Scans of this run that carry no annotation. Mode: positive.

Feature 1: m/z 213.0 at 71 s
strong (>30%): 137.0 146.0 107.0 116.0
medium (5-30%): 98.0 176.0 117.5 135.0 90.5 135.1 137.5 138.0 126.0 130.5 167.0 108.5 137.1 115.9 118.5 146.5 99.5 141.9

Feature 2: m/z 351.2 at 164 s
strong (>30%): 351.2
medium (5-30%): 349.2 351.3 144.1 231.0 305.1 198.2 95.0 239.1 127.1 156.9 181.1 351.1 105.1 207.1 213.9 349.3 181.0 271.0 153.0 168.0 179.0

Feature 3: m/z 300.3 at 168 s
strong (>30%): 300.3
medium (5-30%): 140.1
weak (<5%): 163.0 244.2 63.3 191.1 219.1 264.7 300.5 216.0 260.1 223.9 239.2 121.1 223.1 239.0 283.2 106.1 236.2 263.7 280.4 298.1

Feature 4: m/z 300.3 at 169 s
strong (>30%): 300.3
medium (5-30%): 140.1 241.0 163.0 258.0 223.9
weak (<5%): 272.0 203.1 300.0 57.9 226.1 249.0 251.1 221.1 165.0 240.1 281.1 261.2 300.2 214.1 234.0 243.0

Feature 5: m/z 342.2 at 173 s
strong (>30%): 324.2 342.2
medium (5-30%): 258.1 325.2 340.2 142.1 263.1 259.1 225.0 178.1 263.2 139.1 299.0 68.6 125.0 220.0 153.1 167.1 126.0 221.0 295.1 184.0

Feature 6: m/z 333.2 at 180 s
strong (>30%): 333.2
medium (5-30%): 289.1 198.0 331.1 87.8 190.1 235.1
weak (<5%): 133.1 274.5 201.1 159.1 174.1 180.0 165.1 218.9 169.9 221.1 145.0 159.0 247.0 263.0 278.1

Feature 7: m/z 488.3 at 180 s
strong (>30%): 488.3
medium (5-30%): 413.3 470.3
weak (<5%): 413.3 121.2 269.4 362.2 359.5 174.0 411.6 253.2 232.1 271.6 438.6 171.1 235.1 395.3 418.2 318.0 320.3 354.6 418.6

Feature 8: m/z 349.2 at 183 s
strong (>30%): 349.2 305.1
medium (5-30%): 347.1 287.1 206.1 149.0 347.2 306.1 304.1 251.1 275.1 278.2 347.2 207.1 180.1 253.1 243.2 303.1 276.1 195.1 216.1 235.5

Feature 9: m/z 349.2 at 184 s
strong (>30%): 305.1 349.2 206.1
medium (5-30%): 287.1 304.1 149.0 306.1 275.1 276.1 347.2 303.1 235.1 205.1 207.1 191.1 208.1
weak (<5%): 270.6 347.3 174.1 289.1 224.6 279.0

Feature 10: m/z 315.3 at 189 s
strong (>30%): 315.2 157.0 195.6 182.8 236.0 124.2 105.0 156.2 227.1 297.3 219.1
medium (5-30%): 315.2 134.9 220.9 149.0 163.0 55.2 248.9 315.0 241.0 313.2

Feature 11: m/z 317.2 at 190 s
strong (>30%): 317.2
medium (5-30%): 163.0 241.0 315.2
weak (<5%): 181.0 299.2 257.3 220.7 111.1 211.7 186.9 292.3 147.1 243.2 162.8 162.9 210.0 253.7 312.0 302.9 300.2 157.1

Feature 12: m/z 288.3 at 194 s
strong (>30%): 288.3
medium (5-30%): 286.3 53.3 190.1 273.2 140.1 120.1 246.1 265.6 129.0 273.3 252.2 160.1 275.6 133.1 207.1 132.9 135.0 163.0 248.1 182.1 206.1

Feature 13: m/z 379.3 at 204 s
strong (>30%): 379.2
medium (5-30%): 377.2 87.9 222.9 103.1 154.7 358.0 379.1 160.1 206.1 212.1 301.1 235.0 341.6 326.0
weak (<5%): 246.9 278.2 288.1 295.0 301.2 316.0 176.1

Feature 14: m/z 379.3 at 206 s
strong (>30%): 379.2
medium (5-30%): 377.2 254.6 300.6 317.2
weak (<5%): 202.9 270.6 220.9 224.3 143.1 345.1 312.0 318.2 62.0 137.0 223.0 239.9 243.9 299.9 321.3 302.1 140.1

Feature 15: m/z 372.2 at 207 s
strong (>30%): 372.2 324.2
medium (5-30%): 115.1 325.2 372.1 342.9 47.7 90.9 306.2 279.6 169.5 295.0 314.9 348.8 291.2 311.2 142.1 193.1 327.1 357.2 292.9 94.1

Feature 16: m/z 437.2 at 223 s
strong (>30%): 437.2
medium (5-30%): 301.2 292.9 371.0 307.2
weak (<5%): 437.1 296.1 301.9 280.9 284.2 322.0 289.1 385.8 391.3 326.1 400.3 435.3 228.2 340.9 204.9 360.3 275.0

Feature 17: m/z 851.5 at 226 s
strong (>30%): 437.2
medium (5-30%): 438.2 439.2 708.2 396.2 257.1 108.2 445.8 194.0 788.2 489.9 567.8 699.8 701.1 243.0 782.8 443.2 647.9 237.0 433.3 794.4 808.0

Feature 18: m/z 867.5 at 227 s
strong (>30%): 453.2
medium (5-30%): 454.2 455.2
weak (<5%): 437.2 456.2 768.7 147.4 791.2 336.1 664.3 167.1 243.1 453.3 774.8 825.0 294.6 442.8 452.9 778.7 452.1 367.1 453.4

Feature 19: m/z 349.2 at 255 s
strong (>30%): 349.2
medium (5-30%): 347.2 301.5 349.2 151.1 325.2 327.0 239.2 235.1 264.1 290.6 304.0 328.0 127.1 275.0 294.0 154.9 241.9 283.0 309.0 185.1 170.9

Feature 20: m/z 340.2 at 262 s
strong (>30%): 340.2
medium (5-30%): 322.2 247.0 271.0 271.1 105.1 199.1 119.1 338.2 340.0 148.0 263.1 101.0 288.0 130.9 226.9 284.3 293.9 318.9 323.2 272.1 106.1

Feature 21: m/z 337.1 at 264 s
strong (>30%): 322.2 335.2 301.0 101.0 125.1 244.9 66.4 144.1 112.0 113.2 199.1 224.1 271.0 258.0 257.1 180.0 258.9 331.2 254.1 295.2 198.0 277.9

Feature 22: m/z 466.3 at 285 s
strong (>30%): 466.2
medium (5-30%): 234.1
weak (<5%): 466.7 320.0 386.6 466.2 327.6 345.6 462.8 466.5 235.1 240.8 399.1 191.1 404.5 429.2 219.0 463.3 119.7 359.8 231.9 410.3

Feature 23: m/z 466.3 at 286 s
strong (>30%): 466.2
medium (5-30%): 234.1
weak (<5%): 235.2 442.2 466.2 196.9 325.9 317.9 412.7 311.3 455.3 185.2 329.9 452.5 460.9 354.4 259.1 317.2 457.8 421.3 277.3 343.2

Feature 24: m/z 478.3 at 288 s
strong (>30%): 478.2
weak (<5%): 317.0 443.1 478.2 55.9 171.0 218.0 354.9 372.6 429.2 476.2 170.0 407.2 230.1 350.0 398.2 259.1 269.0 394.1 396.2 478.0 317.5

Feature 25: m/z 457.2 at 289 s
strong (>30%): 457.2
medium (5-30%): 424.2
weak (<5%): 426.2 230.1 425.2 360.1 159.0 134.0 120.0 154.0 221.5 142.9 325.2 243.0 427.2 262.1 374.9 283.8 99.0 314.1 328.6 368.0

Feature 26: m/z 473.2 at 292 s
strong (>30%): 473.2
medium (5-30%): 428.2 348.0 369.1 308.2 224.9 334.9 175.0 360.9 473.2 384.4 392.9 397.0 405.2 422.0 197.0 225.1 417.7 298.9 446.2 470.3 471.3

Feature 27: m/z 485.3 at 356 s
strong (>30%): 485.3
medium (5-30%): 263.1 210.1 443.2 383.2 177.6 167.0 418.1 460.7 460.2 45.3 461.2 483.3 352.9 409.4 454.3 191.0 290.2
weak (<5%): 166.1 363.9 410.1 411.2

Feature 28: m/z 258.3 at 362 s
strong (>30%): 258.3 256.3
medium (5-30%): 240.3 193.7 218.4 237.9 225.5 258.2 258.0 57.6 189.0 79.1 118.4 166.5 256.3 133.1 225.1 82.3 171.0 86.3 111.0 135.1

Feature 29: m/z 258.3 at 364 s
strong (>30%): 258.3 256.3
medium (5-30%): 70.3 181.0 197.1 237.0 213.9 216.6 238.1 123.1 218.9 245.6 149.1 252.7 208.2 213.1 95.1 129.0 219.0 232.9 115.1 127.7

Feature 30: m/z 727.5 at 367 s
strong (>30%): 727.5
medium (5-30%): 698.0 409.3 226.9 679.0 288.9 388.2 405.4 476.8 350.9 618.1 454.9 516.9 550.4 641.4 399.0 697.1 724.4

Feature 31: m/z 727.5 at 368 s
strong (>30%): 727.5
medium (5-30%): 727.6 641.4
weak (<5%): 486.9 711.6 135.1 724.8 706.5 108.0 140.9 237.0 666.6 300.0 598.7 315.1 226.9 492.9 623.8 455.2 505.7 507.3 520.9

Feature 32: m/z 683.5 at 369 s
strong (>30%): 683.4
medium (5-30%): 159.0
weak (<5%): 367.2 226.1 349.3 602.8 435.2 587.8 655.5 331.4 678.2 323.2 383.2 405.2 598.7 681.6 271.1 226.9 419.2 431.9 574.8 610.9

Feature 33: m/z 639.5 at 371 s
strong (>30%): 639.4
medium (5-30%): 108.0 446.4 148.7 301.1 636.5 298.9 399.9 553.3
weak (<5%): 383.2 255.2 560.8 411.0 562.9 226.9 601.0 384.2

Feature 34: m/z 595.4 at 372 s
strong (>30%): 595.4
medium (5-30%): 317.1 301.1 227.0 533.0 383.2 550.9
weak (<5%): 317.1 384.2 91.1 318.1 135.1 352.4 173.2 170.1 511.8 159.0 199.7 228.1 392.9 510.3 319.1

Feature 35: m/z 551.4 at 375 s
strong (>30%): 551.4
medium (5-30%): 199.1 527.0
weak (<5%): 215.1 533.3 103.0 448.3 299.6 551.2 251.2 288.9 549.2 284.4 438.8 530.3 193.1 239.1 375.3 430.2 460.8 455.9 418.9

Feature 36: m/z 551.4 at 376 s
strong (>30%): 551.4
weak (<5%): 214.1 484.7 135.0 243.9 265.2 303.2 449.0 301.1 507.9 519.5 166.5 270.2 424.4 194.9 217.1 218.1 199.1 540.9 350.9 184.1 249.2

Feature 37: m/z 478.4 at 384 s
strong (>30%): 478.3
medium (5-30%): 475.2 476.2 449.3 383.2 380.3 345.2 288.9 325.9 453.2 411.1 253.1 441.3 478.2 301.2 406.2 434.2 327.1 369.1 475.7 365.0 365.1

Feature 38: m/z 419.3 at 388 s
strong (>30%): 419.3 419.2
medium (5-30%): 350.9 279.6 416.3 313.2 323.3 364.3 367.6 393.6 161.1 274.8 401.1 153.1 379.6 223.1 381.8 369.2 410.2 414.2 188.1 260.9

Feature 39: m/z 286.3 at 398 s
strong (>30%): 286.3
medium (5-30%): 284.3 284.3
weak (<5%): 113.1 220.9 198.1 259.1 282.2 55.1 239.9 47.0 172.1 282.7 144.1 204.9 208.9 248.4 255.0 254.6 232.9 167.0 73.2

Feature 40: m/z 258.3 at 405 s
strong (>30%): 258.3
medium (5-30%): 179.0 256.3 214.4 186.0 233.1 257.9 214.9 234.0 157.3 156.0 118.7 157.8 159.0 111.1 127.1 178.0 256.3 51.0 65.4 185.0 242.9

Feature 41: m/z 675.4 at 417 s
strong (>30%): 349.2 350.2
medium (5-30%): 261.1 174.9 615.3 520.9 351.2 345.2 390.2 367.2 469.3 214.9 537.1 636.5 605.1 363.9 297.0 371.1 346.3 519.9 239.5 504.9

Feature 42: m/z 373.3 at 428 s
strong (>30%): 373.2 371.2
medium (5-30%): 345.2 155.0 287.2 201.1 97.5 155.0 253.2 346.2 359.2 319.0 258.0 274.0 286.2 289.2 177.1 301.0 159.1 340.2 327.2 123.0

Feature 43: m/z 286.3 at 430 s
strong (>30%): 286.3
medium (5-30%): 284.3 284.3
weak (<5%): 220.9 233.1 266.9 125.1 121.1 261.1 81.4 196.4 215.1 249.6 233.0 269.2 268.2 122.2 269.3 151.1 217.1 175.0 113.1

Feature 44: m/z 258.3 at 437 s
strong (>30%): 258.3
medium (5-30%): 226.1 254.6 61.1 189.2 156.3 218.0 232.9 109.1 256.3 44.9 204.2 155.2 256.1 258.1 135.1 107.4 179.0 240.3 208.2 216.0 232.1

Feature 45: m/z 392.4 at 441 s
strong (>30%): 392.3
medium (5-30%): 250.2 221.2 374.3 290.2 251.2 236.2 220.2 178.1 180.1 222.2 375.3 192.1 250.2 135.1 265.0 165.1 390.3 222.1 377.3 177.1 214.0

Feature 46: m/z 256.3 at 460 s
strong (>30%): 256.3
weak (<5%): 153.5 192.1 241.2 54.2 182.0 202.1 108.1 186.5 184.9 207.2 81.9 95.1 254.2 161.1 214.9 232.4 239.1 153.8 159.1 170.0 193.1

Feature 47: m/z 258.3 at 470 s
strong (>30%): 258.3
medium (5-30%): 256.3 110.8 197.6 154.1 175.9 186.1 117.1 197.1 255.0 142.0 157.1 219.1 192.0 215.0 241.0 200.1 130.9 174.1 189.0 240.3 203.6

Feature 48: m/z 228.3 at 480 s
strong (>30%): 228.2
medium (5-30%): 187.0
weak (<5%): 101.9 159.0 180.0 185.0 93.5 139.0 183.9 196.1 113.0 210.2 195.2 148.0 163.9 94.9 97.1 224.7 145.9 226.1 60.7 186.0

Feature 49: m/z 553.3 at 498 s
strong (>30%): 553.3
medium (5-30%): 250.2 240.3 347.2 322.2 362.0 201.0 423.3 463.9 406.2 419.2 262.9 551.3 551.5 355.2 453.3 513.4 277.2 420.2 288.9 550.5 483.8

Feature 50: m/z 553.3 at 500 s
strong (>30%): 553.3
weak (<5%): 543.9 385.2 547.8 374.2 551.4 327.1 352.9 409.2 436.8 209.0 295.1 404.5 304.9 419.2 455.3 508.3 324.2 226.9 414.8 518.3 159.0

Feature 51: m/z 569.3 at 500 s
strong (>30%): 569.2
medium (5-30%): 566.6 371.2 431.2 177.1 159.0 442.3 289.1 350.9 546.8 569.3 396.8 566.4 362.9

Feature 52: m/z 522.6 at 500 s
strong (>30%): 522.6
medium (5-30%): 184.9 413.3 522.8 369.1 193.1 325.6 430.5 522.3 134.1 321.9 520.8 161.1 227.0 422.0 473.9

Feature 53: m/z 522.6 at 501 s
strong (>30%): 522.6
medium (5-30%): 270.3 246.1 368.9 272.9 486.8 383.3 442.1 522.9 399.3 457.3
weak (<5%): 467.2 268.3 520.7 388.8 457.8 226.9 288.9 429.2 201.0 243.9 422.7

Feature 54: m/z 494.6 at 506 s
strong (>30%): 494.6
medium (5-30%): 288.9 227.0 363.2 334.2 368.1 455.3 455.9 387.2 362.9 232.9 289.9 465.0 314.0 340.9 471.1 384.1
weak (<5%): 149.5 212.1 449.3 468.8 491.3

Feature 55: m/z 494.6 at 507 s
strong (>30%): 494.6
medium (5-30%): 226.9 288.9 59.1 268.6 494.8 330.0 220.9 263.2 209.1 492.6 281.9 419.2 437.2 190.0 276.9 377.9 406.6 453.1 494.4 424.9 301.2

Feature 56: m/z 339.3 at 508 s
strong (>30%): 339.3
medium (5-30%): 310.4 304.3 268.3 264.1 296.3 184.9 191.8 339.2 323.9 255.1 211.1 337.1 263.1 275.3 339.2
weak (<5%): 285.5 297.9 301.2 337.1 304.2 337.2

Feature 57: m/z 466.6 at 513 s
strong (>30%): 466.5
medium (5-30%): 463.8 466.8 464.3 466.3
weak (<5%): 466.5 91.0 146.1 164.1 466.7 311.1 450.5 330.9 226.9 386.3 145.0 267.2 331.2 351.3 229.1 297.0 464.6

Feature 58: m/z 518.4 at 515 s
strong (>30%): 518.3 515.4 516.4 516.4 335.9 235.1 252.9 215.6 236.1 507.5 327.9 344.9 365.9 518.3 518.4 181.2 256.7 362.9 507.9 270.3 516.9 391.3

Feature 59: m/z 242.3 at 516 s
strong (>30%): 242.2
medium (5-30%): 207.1 179.0 196.1 209.0 218.7 178.0 181.1 163.0 199.0 215.4 114.1 191.0 65.6 206.0

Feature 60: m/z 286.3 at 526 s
strong (>30%): 286.3
medium (5-30%): 284.3
weak (<5%): 268.3 284.3 151.6 123.1 220.9 88.2 207.9 228.9 141.1 221.8 286.4 133.6 243.1 124.1 144.1 283.9

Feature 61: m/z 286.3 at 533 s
strong (>30%): 286.3 284.3
medium (5-30%): 170.0 247.2 91.5 103.1 268.3 241.9
weak (<5%): 285.9 146.8 220.9

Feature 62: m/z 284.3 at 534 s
strong (>30%): 284.3
medium (5-30%): 282.3
weak (<5%): 102.1 131.7 284.2 166.2 261.7 270.9 217.8 116.9 256.3 187.1 235.4 241.2 116.1 249.5 97.3 141.7 189.1 45.9 57.3 230.6

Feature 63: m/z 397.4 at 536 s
strong (>30%): 397.3
medium (5-30%): 309.8 329.2 313.3 88.6 286.3 366.2 395.0 397.4 123.9 143.1 327.2 367.9 327.3 357.1
weak (<5%): 142.0 352.3

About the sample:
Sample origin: Cyanobacteria
Instrument: maXis
Preparation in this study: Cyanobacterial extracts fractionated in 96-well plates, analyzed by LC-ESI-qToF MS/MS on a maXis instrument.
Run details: method: LC-ESI-qToF MS/MS, maXis
Dataset: Cyanobacteria
MassIVE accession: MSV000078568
